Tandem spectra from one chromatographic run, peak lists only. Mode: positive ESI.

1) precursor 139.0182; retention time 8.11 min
strong (>30%): 56.9654
medium (5-30%): 97.9915

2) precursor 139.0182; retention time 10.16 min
strong (>30%): 56.9654
medium (5-30%): 97.9915

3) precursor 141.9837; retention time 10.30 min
strong (>30%): 118.9676
medium (5-30%): 59.9309 71.0688 100.9572 113.1077 141.9839
weak (<5%): 60.0446 70.0657 97.0840 101.0599

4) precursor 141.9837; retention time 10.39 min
strong (>30%): 118.9675
medium (5-30%): 59.9308 100.9570 113.1076 141.9836

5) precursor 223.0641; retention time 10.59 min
strong (>30%): 112.9671 140.9621 158.9722 176.9809 199.9969 223.0636
medium (5-30%): 50.0339 96.9720 112.0135 141.9848 149.0243 151.1760 170.0061 181.9858 207.0323 209.0127

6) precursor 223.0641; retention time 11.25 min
strong (>30%): 96.9721 112.9669 140.9615 158.9724 223.0642
medium (5-30%): 117.9467 141.9833 179.1361 181.9888

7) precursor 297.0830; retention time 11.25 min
strong (>30%): 267.0016 279.2315 281.0528 283.0300
medium (5-30%): 52.0693 54.0282 91.8879 123.0683 220.2150 264.0170 279.1968

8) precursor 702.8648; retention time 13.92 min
strong (>30%): 90.9769 158.9645 226.9520
medium (5-30%): 362.9271
weak (<5%): 294.9393 430.9131

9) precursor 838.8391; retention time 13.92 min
strong (>30%): 90.9768 158.9644 226.9519
medium (5-30%): 294.9398 362.9271 430.9159
weak (<5%): 226.9293

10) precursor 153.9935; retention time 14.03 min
strong (>30%): 89.0022 90.0009 101.0113
medium (5-30%): 80.9956 92.0061 98.0074 99.0061 110.0166 112.0181 112.9669 113.0168 117.9596 119.9573 135.9703 137.9679 142.9732
weak (<5%): 71.9406

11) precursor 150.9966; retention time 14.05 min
strong (>30%): 87.0042 98.0138 113.9639
medium (5-30%): 77.9990 89.0084 96.0094 100.0245 110.0201 112.9669 128.0194 131.9744
weak (<5%): 68.9431 105.0035 110.0090

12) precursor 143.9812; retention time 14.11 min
strong (>30%): 70.0130 79.0182
medium (5-30%): 56.9654 80.0161 88.0233 91.0280
weak (<5%): 61.0078 120.9651

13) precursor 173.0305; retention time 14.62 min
strong (>30%): 122.0194 132.0038 150.0145
medium (5-30%): 99.0034 113.9639 131.9301 149.9408

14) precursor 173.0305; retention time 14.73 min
strong (>30%): 122.0194 132.0038 150.0144
medium (5-30%): 99.0035 113.9639 131.9299 149.9408

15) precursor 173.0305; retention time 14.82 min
strong (>30%): 122.0194 132.0038 150.0145
medium (5-30%): 99.0035 113.9639 131.9299 149.9406

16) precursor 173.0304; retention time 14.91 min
strong (>30%): 122.0194 132.0038 150.0145
medium (5-30%): 99.0034 113.9639 149.9407
weak (<5%): 131.9298

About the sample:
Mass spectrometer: Q Exactive
Run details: method: reverse phase C18, positive ESI, Q Exactive; run type: blank
Title: Burger ingredients common human diet
Repository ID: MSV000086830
